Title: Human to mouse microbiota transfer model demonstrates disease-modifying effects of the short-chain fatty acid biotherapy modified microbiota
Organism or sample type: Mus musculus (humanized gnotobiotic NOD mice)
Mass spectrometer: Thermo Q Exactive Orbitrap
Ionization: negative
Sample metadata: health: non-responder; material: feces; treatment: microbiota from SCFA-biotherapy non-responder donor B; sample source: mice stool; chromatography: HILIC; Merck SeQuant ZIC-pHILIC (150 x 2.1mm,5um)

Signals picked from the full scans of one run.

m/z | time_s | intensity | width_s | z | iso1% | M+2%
461.2479 | 184 | 3.4e6 | 18 | - | - | -
491.3186 | 187 | 6.2e6 | 15 | 1 | 36 | -
465.3033 | 188 | 4.7e7 | 16 | 1 | 30 | 6
493.3346 | 189 | 1.4e7 | 17 | 1 | 31 | -
479.3188 | 189 | 7.2e6 | 16 | 1 | 32 | -
593.4773 | 189 | 5.6e6 | 18 | 1 | 42 | -
481.2984 | 189 | 4.7e6 | 19 | - | - | -
509.3286 | 189 | 3.8e6 | 20 | - | - | -
475.2877 | 189 | 2.9e6 | 14 | 1 | 35 | -
507.3134 | 190 | 7.5e6 | 18 | - | - | -
477.3031 | 190 | 7.4e6 | 15 | 1 | 27 | -
591.4615 | 190 | 3.9e6 | 15 | - | - | -
479.2829 | 190 | 3.6e6 | 15 | - | - | -
567.4615 | 193 | 4.2e6 | 15 | - | - | -
311.2951 | 193 | 5.2e6 | 46 | - | - | -
337.3106 | 193 | 3.1e6 | 13 | - | - | -
921.5709 | 194 | 3.5e6 | 11 | - | - | -
309.2794 | 195 | 2.7e7 | 53 | - | - | -
445.3318 | 195 | 4.3e6 | 10 | - | - | -
279.1710 | 196 | 7.3e6 | 9 | - | - | -
919.5576 | 196 | 2.9e6 | 13 | - | - | -
355.2846 | 197 | 1.2e7 | 34 | - | - | -
307.2640 | 197 | 9.8e6 | 24 | 1 | 29 | -
281.2056 | 197 | 5.6e6 | 7 | - | - | -
331.2637 | 197 | 4.7e6 | 15 | - | - | -
270.2518 | 197 | 2.9e6 | 6 | - | - | -
283.2654 | 198 | 7.5e7 | 61 | 1 | 23 | 4
329.2486 | 198 | 2.1e7 | 29 | 1 | 31 | -
327.2325 | 199 | 1.0e8 | 53 | 1 | 26 | -
305.2483 | 199 | 2.8e7 | 34 | 1 | 26 | -
310.2829 | 199 | 7.9e6 | 28 | - | - | -
327.2520 | 201 | 5.4e6 | 12 | - | - | -
303.2325 | 203 | 5.1e7 | 56 | 1 | 24 | -
561.4871 | 203 | 2.8e7 | 24 | 1 | 47 | -
563.5012 | 203 | 1.1e7 | 25 | 1 | 40 | -
279.1831 | 203 | 1.0e7 | 11 | - | - | -
636.5260 | 203 | 5.3e6 | 35 | - | - | -
285.2431 | 203 | 4.3e6 | 15 | - | - | -
559.4717 | 204 | 3.0e7 | 20 | 1 | 36 | -
279.2005 | 204 | 1.9e7 | 56 | - | - | -
493.2948 | 204 | 4.3e6 | 32 | - | - | -
301.2169 | 205 | 2.5e7 | 55 | 1 | 27 | -
267.2326 | 205 | 2.2e7 | 39 | 1 | 26 | -
537.4869 | 205 | 7.6e6 | 16 | - | - | -
343.2277 | 205 | 4.0e6 | 9 | - | - | -
279.2324 | 206 | 2.8e9 | 59 | 1 | 20 | -
281.2481 | 206 | 1.4e9 | 62 | 1 | 20 | -
255.2325 | 206 | 5.7e8 | 59 | 1 | 17 | 2
277.2168 | 206 | 5.5e8 | 54 | 1 | 19 | -
269.2485 | 206 | 1.5e7 | 43 | - | - | -
633.5084 | 206 | 1.3e7 | 32 | - | - | -
557.4558 | 206 | 9.2e6 | 19 | - | - | -
469.2554 | 206 | 6.4e6 | 15 | - | - | -
251.2014 | 206 | 3.9e6 | 25 | - | - | -
295.2636 | 207 | 6.9e6 | 30 | - | - | -
509.2877 | 207 | 5.7e6 | 14 | - | - | -
187.0971 | 208 | 6.0e6 | 33 | - | - | -
283.2511 | 209 | 9.6e6 | 5 | - | - | -
483.2721 | 209 | 7.1e6 | 31 | - | - | -
92.0654 | 209 | 3.8e6 | 25 | - | - | -
535.4719 | 210 | 1.0e7 | 13 | - | - | -
635.5232 | 210 | 9.7e6 | 38 | - | - | -
239.2012 | 210 | 6.0e6 | 18 | - | - | -
331.2635 | 210 | 5.6e6 | 7 | - | - | -
253.2169 | 211 | 8.3e7 | 56 | 1 | 19 | -
279.1812 | 212 | 1.4e7 | 6 | - | - | -
279.2924 | 212 | 1.3e7 | 6 | - | - | -
281.1969 | 212 | 7.7e6 | 20 | - | - | -
558.4579 | 212 | 3.9e6 | 10 | - | - | -
299.2587 | 212 | 7.8e7 | 31 | 1 | 25 | -
227.2012 | 212 | 3.8e7 | 19 | 1 | 16 | -
322.1163 | 212 | 1.0e7 | 20 | - | - | -
315.1270 | 212 | 6.4e6 | 17 | - | - | -
241.2169 | 213 | 1.3e8 | 55 | 1 | 17 | -
293.2116 | 213 | 2.6e7 | 20 | 1 | 20 | -
279.2740 | 213 | 9.9e6 | 24 | - | - | -
213.1855 | 213 | 3.7e6 | 14 | - | - | -
295.2274 | 214 | 6.3e7 | 31 | 1 | 22 | -
481.2976 | 214 | 4.3e6 | 15 | - | - | -
297.2429 | 215 | 9.4e7 | 21 | 1 | 21 | -
513.2865 | 215 | 3.1e6 | 5 | - | - | -
199.1700 | 216 | 6.7e6 | 15 | - | - | -
369.2637 | 216 | 6.0e6 | 22 | - | - | -
312.2265 | 216 | 4.0e6 | 14 | - | - | -
259.2063 | 216 | 3.2e6 | 11 | - | - | -
271.2275 | 217 | 1.3e7 | 20 | - | - | -
486.2234 | 217 | 5.0e6 | 18 | - | - | -
320.2279 | 217 | 4.9e6 | 18 | - | - | -
313.2379 | 219 | 7.9e7 | 17 | 1 | 19 | -
293.1755 | 219 | 7.1e6 | 9 | - | - | -
309.2067 | 220 | 6.3e6 | 24 | - | - | -
488.2752 | 221 | 8.2e6 | 17 | 1 | 50 | -
593.4757 | 221 | 2.9e6 | 18 | - | - | -
311.2222 | 222 | 1.6e7 | 20 | - | - | -
563.2670 | 222 | 1.0e7 | 14 | 1 | 35 | -
483.3101 | 222 | 7.0e6 | 20 | - | - | -
226.1118 | 222 | 5.1e6 | 10 | - | - | -
330.2519 | 222 | 4.7e6 | 14 | - | - | -
583.2791 | 222 | 4.3e6 | 5 | - | - | -
281.1301 | 222 | 8.4e7 | 20 | 2 | 32 | -
279.1828 | 222 | 6.0e6 | 14 | - | - | -
507.3123 | 222 | 4.8e6 | 22 | - | - | -
316.2569 | 222 | 4.7e6 | 14 | - | - | -
279.2579 | 223 | 7.0e6 | 14 | - | - | -
322.2430 | 224 | 5.0e6 | 33 | - | - | -
323.1238 | 225 | 7.1e6 | 30 | 2 | 43 | -
634.5109 | 225 | 5.6e6 | 25 | - | - | -
255.1325 | 225 | 5.2e6 | 24 | - | - | -
281.2065 | 225 | 3.9e6 | 7 | - | - | -
315.2541 | 226 | 1.3e7 | 21 | - | - | -
279.2070 | 227 | 1.1e7 | 39 | - | - | -
316.1344 | 227 | 5.7e6 | 18 | - | - | -
349.6916 | 227 | 4.0e6 | 26 | - | - | -
331.2637 | 227 | 3.7e6 | 21 | - | - | -
279.2913 | 228 | 6.0e6 | 7 | - | - | -
281.1962 | 228 | 3.8e6 | 16 | - | - | -
609.5089 | 229 | 3.5e6 | 23 | - | - | -
314.1192 | 229 | 3.3e6 | 13 | - | - | -
269.1754 | 229 | 3.1e6 | 25 | - | - | -
359.1894 | 231 | 6.4e6 | 20 | - | - | -
324.2175 | 231 | 3.2e6 | 7 | - | - | -
255.1599 | 231 | 2.9e6 | 13 | - | - | -
157.1230 | 231 | 1.7e7 | 12 | 1 | 13 | -
571.2872 | 231 | 4.5e6 | 24 | - | - | -
179.0909 | 232 | 7.5e6 | 21 | 2 | 29 | -
487.2942 | 232 | 3.1e6 | 11 | - | - | -
685.3592 | 232 | 2.9e6 | 6 | - | - | -
279.2739 | 234 | 6.5e6 | 23 | - | - | -
281.2897 | 234 | 3.7e6 | 23 | - | - | -
485.3261 | 235 | 9.0e6 | 62 | - | - | -
281.2154 | 235 | 7.5e6 | 25 | - | - | -
275.1302 | 235 | 3.3e6 | 17 | - | - | -
219.1749 | 235 | 3.0e6 | 9 | - | - | -
566.2861 | 236 | 5.4e6 | 28 | - | - | -
282.1380 | 237 | 8.9e7 | 52 | - | - | -
493.2951 | 237 | 3.6e6 | 7 | - | - | -
447.3471 | 238 | 2.8e6 | 12 | - | - | -
297.1124 | 239 | 9.7e6 | 49 | - | - | -
471.3466 | 240 | 4.3e6 | 27 | - | - | -
353.2689 | 240 | 7.4e6 | 72 | - | - | -
287.2225 | 240 | 4.9e6 | 14 | - | - | -
227.1284 | 241 | 3.1e6 | 9 | - | - | -
327.2523 | 242 | 3.5e6 | 14 | - | - | -
565.2826 | 243 | 1.3e7 | 49 | - | - | -
281.2989 | 243 | 4.1e6 | 17 | - | - | -
199.1337 | 243 | 3.8e6 | 24 | - | - | -
329.2315 | 244 | 1.9e7 | 20 | 1 | 18 | -
279.2841 | 244 | 8.2e6 | 13 | - | - | -
279.2581 | 244 | 7.8e6 | 21 | - | - | -
155.1074 | 244 | 5.8e6 | 21 | - | - | -
143.1074 | 244 | 3.3e6 | 26 | - | - | -
297.6724 | 244 | 3.0e6 | 7 | - | - | -
280.2041 | 245 | 2.9e6 | 9 | - | - | -
452.2775 | 246 | 2.1e7 | 48 | - | - | -
291.1362 | 246 | 7.3e6 | 20 | - | - | -
375.1839 | 246 | 4.4e6 | 19 | - | - | -
476.2767 | 246 | 3.4e6 | 33 | - | - | -
298.1164 | 246 | 3.4e6 | 20 | - | - | -
478.2930 | 246 | 3.2e6 | 22 | - | - | -
289.6294 | 247 | 9.5e6 | 39 | - | - | -
283.2512 | 247 | 6.9e6 | 14 | - | - | -
211.1336 | 247 | 5.9e6 | 52 | - | - | -
255.1330 | 247 | 3.6e6 | 13 | - | - | -
282.6396 | 248 | 3.1e7 | 52 | - | - | -
279.1821 | 248 | 1.2e7 | 5 | - | - | -
486.3294 | 248 | 3.2e6 | 39 | - | - | -
331.2481 | 249 | 8.6e6 | 19 | 1 | 29 | -
685.3615 | 249 | 2.8e6 | 32 | - | - | -
403.2690 | 250 | 1.1e7 | 21 | 1 | 25 | -
289.1276 | 250 | 2.8e7 | 71 | - | - | -
581.2779 | 250 | 7.7e6 | 50 | - | - | -
579.2634 | 251 | 3.9e6 | 62 | - | - | -
594.2765 | 251 | 2.9e6 | 5 | - | - | -
339.1555 | 252 | 1.7e7 | 36 | 1 | 22 | -
439.2651 | 252 | 7.1e6 | 39 | - | - | -
327.2527 | 253 | 3.3e6 | 7 | - | - | -
457.3678 | 255 | 2.6e7 | 60 | 1 | 37 | -
518.3188 | 255 | 3.2e6 | 4 | - | - | -
226.1116 | 255 | 2.9e6 | 15 | - | - | -
438.2617 | 256 | 2.9e7 | 43 | - | - | -
279.2907 | 257 | 6.1e6 | 8 | - | - | -
255.1595 | 257 | 3.0e6 | 8 | - | - | -
315.1271 | 257 | 3.0e6 | 21 | - | - | -
424.2463 | 258 | 5.5e6 | 31 | - | - | -
556.3246 | 258 | 4.3e6 | 43 | - | - | -
297.6725 | 258 | 3.1e6 | 21 | - | - | -
263.1301 | 259 | 4.0e6 | 46 | - | - | -
482.2519 | 259 | 3.5e6 | 23 | - | - | -
357.1667 | 259 | 2.9e6 | 9 | - | - | -
297.1709 | 260 | 7.2e6 | 33 | - | - | -
281.2158 | 262 | 4.1e6 | 18 | - | - | -
453.2813 | 263 | 5.8e6 | 42 | - | - | -
243.1708 | 265 | 6.4e6 | 13 | - | - | -
238.1079 | 266 | 4.8e6 | 14 | - | - | -
649.3444 | 266 | 3.0e6 | 33 | - | - | -
473.3625 | 267 | 8.3e6 | 39 | 1 | 39 | -
316.1345 | 267 | 3.5e6 | 13 | - | - | -
466.3057 | 267 | 3.4e6 | 14 | - | - | -
489.3552 | 267 | 3.3e6 | 32 | - | - | -
391.2851 | 268 | 4.0e6 | 26 | - | - | -
